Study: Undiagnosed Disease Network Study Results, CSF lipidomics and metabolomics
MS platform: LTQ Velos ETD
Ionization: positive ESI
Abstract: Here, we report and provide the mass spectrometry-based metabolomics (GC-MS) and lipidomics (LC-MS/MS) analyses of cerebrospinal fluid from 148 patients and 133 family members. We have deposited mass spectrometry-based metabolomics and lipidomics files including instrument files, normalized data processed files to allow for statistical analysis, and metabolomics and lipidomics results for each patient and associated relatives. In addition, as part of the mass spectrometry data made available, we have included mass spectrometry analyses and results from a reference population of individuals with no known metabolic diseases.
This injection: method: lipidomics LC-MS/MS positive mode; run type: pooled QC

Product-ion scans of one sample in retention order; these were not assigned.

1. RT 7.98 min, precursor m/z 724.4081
(199.1078,4) (217.0586,12) (317.1070,12) (357.1349,5)
(383.1128,3) (441.0710,4) (472.1750,13) (482.3175,4)
(518.1015,7) (519.2012,3) (541.1019,25) (545.6249,7)
(551.3428,8) (568.4488,4) (581.2685,45) (601.3069,13)
(607.4658,12) (637.4628,13) (638.3887,100) (659.2767,31)
(666.4423,9) (668.3491,14) (688.4280,14) (707.6307,13)

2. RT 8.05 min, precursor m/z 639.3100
(337.0230,6) (338.0269,6) (339.0279,4) (393.0856,6)
(394.0895,12) (395.0910,11) (470.1203,4) (471.1238,4)
(525.1718,3) (526.1832,17) (527.1854,35) (582.2459,21)
(583.2481,100) (639.3118,10)

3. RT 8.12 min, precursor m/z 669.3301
(181.0264,20) (189.0315,3) (227.0473,3) (245.0943,8)
(283.1097,13) (313.1204,31) (314.1241,4) (339.1728,3)
(353.1884,3) (369.1831,100) (370.1862,16) (383.1985,4)
(501.1447,4) (557.2077,50) (558.2107,12) (613.2698,87)
(614.2739,25) (669.3327,40)

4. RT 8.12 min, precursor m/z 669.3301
(369.2261,14) (557.2161,13) (613.2678,100) (614.0167,7)

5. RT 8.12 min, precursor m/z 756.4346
(108.0816,2) (166.0271,2) (168.0602,2) (194.9143,2)
(245.0965,2) (281.1605,2) (283.1105,3) (313.1207,7)
(331.3065,2) (369.1822,39) (370.1849,4) (375.4368,2)
(501.1456,2) (555.5277,2) (557.2073,19) (558.2103,3)
(581.2274,2) (613.2681,73) (614.2733,19) (669.3310,100)
(670.3353,24) (756.4263,2)

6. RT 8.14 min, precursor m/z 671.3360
(181.0261,18) (182.0293,5) (183.0304,2) (189.0314,3)
(245.0939,6) (246.0969,4) (283.1092,7) (284.1126,6)
(285.1146,3) (313.1199,16) (314.1234,18) (315.1253,9)
(369.1825,42) (370.1855,65) (371.1882,43) (384.2024,3)
(502.1455,2) (503.1508,3) (557.2079,6) (558.2098,32)
(559.2120,44) (613.2672,5) (614.2723,44) (615.2748,100)
(671.3383,59)

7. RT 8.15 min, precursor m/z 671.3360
(369.1919,5) (370.1631,7) (371.1679,3) (557.2068,2)
(558.1988,7) (559.1718,4) (613.4186,16) (614.2962,100)
(615.1918,73)

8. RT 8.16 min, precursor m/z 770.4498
(669.2712,100) (670.1536,6) (753.1829,3)

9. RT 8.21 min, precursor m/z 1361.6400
(691.2473,66) (692.2079,100) (693.1990,63)

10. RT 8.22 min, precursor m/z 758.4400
(669.2424,23) (670.2540,43) (671.2418,100)

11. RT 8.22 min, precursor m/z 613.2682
(175.0157,3) (181.0264,29) (189.0315,8) (227.0473,7)
(231.0785,2) (239.0473,3) (241.0630,3) (245.0943,10)
(257.0578,4) (283.1098,21) (284.1131,3) (297.1257,6)
(313.1204,85) (314.1240,12) (327.1362,7) (339.1727,3)
(369.1831,100) (370.1862,19) (501.1449,11) (502.1480,3)
(557.2076,86) (558.2106,25) (613.2700,59)

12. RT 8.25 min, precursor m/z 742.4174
(107.0624,3) (133.0758,2) (142.9039,2) (144.1847,2)
(184.0743,3) (283.1055,3) (313.1199,6) (369.1825,38)
(519.5977,3) (549.7581,2) (557.2020,22) (575.6520,3)
(613.2678,88) (669.3303,100) (689.2061,3) (707.0878,3)

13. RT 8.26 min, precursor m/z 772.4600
(245.1566,2) (371.2172,3) (472.1582,3) (477.1734,3)
(510.1202,3) (668.6281,2) (669.5158,26) (670.3173,48)
(671.3609,100) (672.2623,4) (673.4613,2) (712.3501,6)
(729.5878,2) (754.4785,5) (755.4213,7) (764.1071,2)

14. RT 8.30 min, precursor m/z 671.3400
(181.0260,20) (182.0295,4) (183.0308,4) (189.0307,3)
(227.0464,3) (245.0938,6) (246.0974,3) (283.1087,7)
(284.1125,7) (285.1140,3) (313.1197,18) (314.1233,18)
(315.1249,8) (369.1823,45) (370.1855,70) (371.1881,44)
(384.2007,2) (502.1458,2) (503.1508,2) (557.2081,6)
(558.2098,34) (559.2116,45) (613.2684,5) (614.2721,47)
(615.2745,100) (671.3381,60)

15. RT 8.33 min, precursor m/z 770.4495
(186.1033,3) (243.0996,2) (546.1887,3) (669.2731,100)
(671.3961,3) (685.2947,3)

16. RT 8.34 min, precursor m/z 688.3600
(92.9753,51) (93.0791,52) (100.9929,56) (101.9868,53)
(114.9878,53) (129.1199,57) (155.8569,53) (283.9330,58)
(333.2504,56) (414.3706,74) (464.2021,58) (481.3402,58)
(557.1854,100) (558.1915,69) (613.2533,97) (615.1783,64)
(630.4163,59) (656.0622,67) (661.6998,60)

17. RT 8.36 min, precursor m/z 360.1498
(98.0326,4) (108.9501,8) (115.0103,3) (119.0843,7)
(123.0014,5) (141.0259,4) (157.9880,9) (175.1595,12)
(197.9377,5) (223.9551,8) (236.1472,5) (240.2068,55)
(255.2040,22) (265.2074,3) (274.9617,11) (287.1782,2)
(289.3106,5) (299.0368,9) (300.9466,9) (304.1421,4)
(311.1163,25) (315.1775,9) (318.0974,6) (323.9308,5)
(330.3010,8) (341.2565,5) (343.1864,100) (351.7817,5)

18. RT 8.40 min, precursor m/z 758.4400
(281.1115,4) (283.3451,5) (503.1777,3) (669.3488,15)
(670.3605,30) (671.3243,100) (672.1351,2) (694.8680,2)
(700.3635,2) (715.3458,3) (739.9990,3) (740.9260,4)
(741.5992,3)

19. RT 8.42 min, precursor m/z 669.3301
(181.0261,18) (189.0311,3) (227.0469,3) (245.0937,8)
(283.1093,10) (313.1199,28) (339.1716,3) (353.1875,2)
(369.1825,100) (383.1980,3) (501.1444,4) (557.2064,53)
(613.2684,100) (669.3314,47)

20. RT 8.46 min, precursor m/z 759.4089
(189.0317,6) (241.0623,15) (242.0644,5) (245.0935,25)
(246.0958,8) (301.1575,3) (345.1443,3) (371.1964,5)
(372.2024,2) (401.2083,100) (402.2116,99) (702.3603,24)

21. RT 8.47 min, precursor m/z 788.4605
(189.0309,4) (241.0623,10) (245.0937,19) (301.1561,3)
(371.1968,4) (401.2086,100) (402.2122,11) (701.3566,11)
(702.3585,3)

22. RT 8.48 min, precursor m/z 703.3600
(101.0595,2) (189.0310,24) (190.0344,7) (191.0356,2)
(241.0625,28) (242.0658,16) (243.0674,5) (245.0936,49)
(246.0968,29) (247.0988,9) (301.1559,3) (302.1596,3)
(401.2086,65) (402.2116,100) (403.2140,57) (703.3615,2)

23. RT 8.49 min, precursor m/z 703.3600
(189.0122,3) (241.0553,3) (245.0748,4) (246.1008,2)
(371.1460,2) (372.2129,2) (401.2629,71) (402.2111,100)
(403.1802,29) (646.2858,6) (647.2815,3)

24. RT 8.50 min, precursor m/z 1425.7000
(723.3514,62) (724.3680,100) (725.3427,66)

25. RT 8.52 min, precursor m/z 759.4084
(189.0319,4) (241.0620,11) (245.0934,20) (371.1938,4)
(401.2085,100) (531.2191,2) (701.3571,12)

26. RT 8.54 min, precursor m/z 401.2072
(189.0099,36) (241.0519,7) (245.0430,100) (245.8222,2)
(301.1438,4) (345.0943,7)

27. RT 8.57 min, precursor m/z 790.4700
(701.3588,11) (702.3428,45) (703.3327,100)

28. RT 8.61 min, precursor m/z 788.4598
(92.0958,3) (135.9099,3) (169.8524,3) (189.0301,5)
(231.8439,3) (241.0635,10) (245.0933,16) (274.2641,3)
(308.7839,3) (345.1443,3) (401.2078,100) (430.7191,3)
(461.1123,3) (635.3495,3) (701.3602,10) (751.7361,4)

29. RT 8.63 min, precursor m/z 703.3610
(101.0592,2) (189.0310,25) (190.0343,7) (191.0353,2)
(241.0623,26) (242.0657,17) (243.0676,5) (245.0935,48)
(246.0968,29) (247.0985,10) (301.1563,4) (302.1603,3)
(372.2013,2) (401.2085,63) (402.2115,100) (403.2139,63)
(703.3688,3)

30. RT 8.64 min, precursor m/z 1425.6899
(723.3228,61) (724.3125,100) (725.3146,62)

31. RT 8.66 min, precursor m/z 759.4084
(189.0321,2) (241.0622,8) (245.0935,17) (301.1547,2)
(315.1364,2) (371.1989,3) (401.2083,100) (701.3561,13)

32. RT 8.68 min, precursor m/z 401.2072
(188.9805,34) (241.0375,6) (245.0609,100) (301.1353,4)
(345.1053,5)

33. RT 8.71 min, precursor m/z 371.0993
(149.0447,7) (189.0303,3) (241.0622,68) (245.0928,4)
(266.9986,60) (268.9791,3) (281.0503,11) (285.0095,100)
(285.1204,2) (299.0609,5) (335.2547,5) (339.0396,4)
(355.0696,81)

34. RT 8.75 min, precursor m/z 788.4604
(108.8870,4) (153.0244,4) (241.0598,6) (245.0932,19)
(301.1580,5) (320.7145,4) (389.3696,5) (401.2083,100)
(489.9477,4) (513.5764,5) (701.3505,10) (760.7863,5)
(764.3143,4)

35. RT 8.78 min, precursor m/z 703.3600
(101.0593,3) (189.0310,23) (190.0345,9) (191.0358,3)
(241.0624,27) (242.0658,18) (243.0676,7) (245.0936,47)
(246.0968,31) (247.0988,11) (301.1558,3) (302.1593,3)
(401.2086,63) (402.2116,100) (403.2141,74) (703.3665,3)

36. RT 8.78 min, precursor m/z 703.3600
(188.9819,3) (241.1526,3) (245.0749,4) (246.0697,2)
(372.1603,2) (401.2050,60) (402.2115,100) (403.1851,80)
(646.1974,3) (647.3623,9)

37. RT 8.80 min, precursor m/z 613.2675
(181.0261,7) (189.0313,5) (227.0469,6) (239.0469,2)
(241.0628,2) (245.0939,9) (257.0575,3) (283.1093,13)
(297.1254,3) (313.1199,100) (327.1359,3) (369.1826,29)
(383.1978,2) (501.1440,9) (557.2064,79) (613.2687,38)

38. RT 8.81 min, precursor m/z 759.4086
(91.1037,3) (129.8256,4) (151.1992,4) (169.9905,4)
(177.0127,3) (241.0625,8) (245.0928,12) (253.1420,4)
(345.1469,4) (401.2083,100) (431.4934,4) (455.3890,4)
(530.4037,4) (557.2941,4) (613.2572,4) (701.3515,13)

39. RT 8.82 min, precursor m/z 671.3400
(181.0259,19) (182.0292,5) (183.0299,3) (189.0312,3)
(227.0470,3) (245.0935,6) (246.0970,4) (283.1093,8)
(284.1124,8) (285.1155,3) (313.1196,17) (314.1230,17)
(315.1254,9) (340.1759,2) (354.1911,2) (369.1823,45)
(370.1854,71) (371.1879,45) (384.2021,2) (502.1461,2)
(503.1491,2) (557.2068,7) (558.2095,35) (559.2117,46)
(613.2658,5) (614.2719,49) (615.2745,100) (671.3380,58)

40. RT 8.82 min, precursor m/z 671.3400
(369.1571,5) (370.1437,7) (371.1654,3) (557.1709,2)
(558.1661,7) (559.1566,5) (613.3235,13) (614.2807,100)
(615.1783,72)

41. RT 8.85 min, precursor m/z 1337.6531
(313.0363,3) (369.1108,3) (557.0916,14) (613.1766,48)
(669.2573,100)

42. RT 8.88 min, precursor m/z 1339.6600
(313.0840,4) (369.1523,3) (370.1404,2) (557.1158,11)
(558.1294,15) (559.2372,5) (613.1722,35) (614.1750,44)
(615.1780,22) (669.2573,62) (670.2693,100) (671.2847,62)

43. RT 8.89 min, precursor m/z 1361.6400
(691.3049,57) (692.3082,100) (693.2963,56)

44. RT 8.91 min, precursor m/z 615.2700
(175.0154,3) (181.0260,14) (182.0291,4) (183.0300,2)
(189.0311,6) (190.0338,3) (227.0470,5) (228.0498,3)
(245.0935,8) (246.0969,6) (257.0576,3) (283.1094,10)
(284.1126,11) (285.1146,5) (297.1251,3) (298.1289,3)
(313.1198,60) (314.1233,75) (315.1253,47) (369.1823,22)
(370.1854,37) (371.1880,24) (502.1463,7) (503.1498,9)
(557.2079,6) (558.2098,56) (559.2118,100) (615.2751,61)

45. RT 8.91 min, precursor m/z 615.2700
(313.1394,5) (314.1328,5) (315.1219,2) (369.1890,4)
(370.2077,7) (371.1870,4) (557.2299,14) (558.2458,99)
(559.1754,100) (615.2758,2)

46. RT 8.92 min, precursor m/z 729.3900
(416.3311,2) (429.2084,8) (430.2491,2) (460.3883,2)
(482.0084,3) (523.4042,2) (597.1747,4) (603.3327,3)
(613.2166,8) (614.3096,17) (627.1696,2) (629.4953,4)
(669.4899,43) (670.3265,100) (671.3209,17) (680.3327,5)
(683.2990,4) (699.2850,35) (711.6649,16) (712.6650,3)
(729.3890,27)

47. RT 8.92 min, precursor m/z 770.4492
(231.0193,10) (355.8817,19) (394.2345,9) (533.1963,13)
(546.1896,7) (607.2196,10) (613.3215,41) (625.4179,11)
(641.1606,12) (669.4128,100) (670.5580,10) (671.4431,21)
(683.3129,10) (689.0563,8) (691.3327,12) (696.4551,20)
(697.3917,14) (702.4539,7) (707.3043,48) (709.6273,10)
(711.2562,10) (712.2894,16) (714.4282,16) (738.3726,10)
(743.6084,16) (751.7932,31) (752.5615,42) (753.4177,44)

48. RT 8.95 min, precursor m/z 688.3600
(126.0611,7) (168.1383,7) (282.1885,6) (283.1092,21)
(313.1166,9) (329.0070,7) (369.1835,19) (492.6955,7)
(495.7071,9) (523.2244,100) (523.7253,40) (545.2122,8)
(557.1949,25) (558.1946,9) (613.2677,35) (614.2656,15)
(625.2347,8) (645.2675,43) (645.7711,29) (649.9288,8)
(660.2715,44) (660.7722,27) (669.3327,22) (670.3489,8)
(673.2958,33) (673.8000,23) (677.2673,61) (678.2695,14)

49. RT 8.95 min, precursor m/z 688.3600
(523.2420,7) (524.2620,1) (632.1207,2) (645.3845,3)
(660.3267,36) (661.2759,5) (669.3104,2) (670.4123,2)
(671.2444,14) (673.3453,21) (677.1411,1) (688.3538,100)

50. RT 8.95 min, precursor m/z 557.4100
(133.0859,4) (189.0312,3) (227.0469,4) (245.0938,5)
(257.0574,3) (283.1092,10) (297.1250,3) (313.1198,100)
(327.1357,4) (501.1441,14)

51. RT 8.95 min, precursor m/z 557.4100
(226.9451,2) (283.0358,6) (313.0589,100) (314.0444,6)
(327.0692,2) (501.0572,47) (502.0525,4) (548.8118,56)
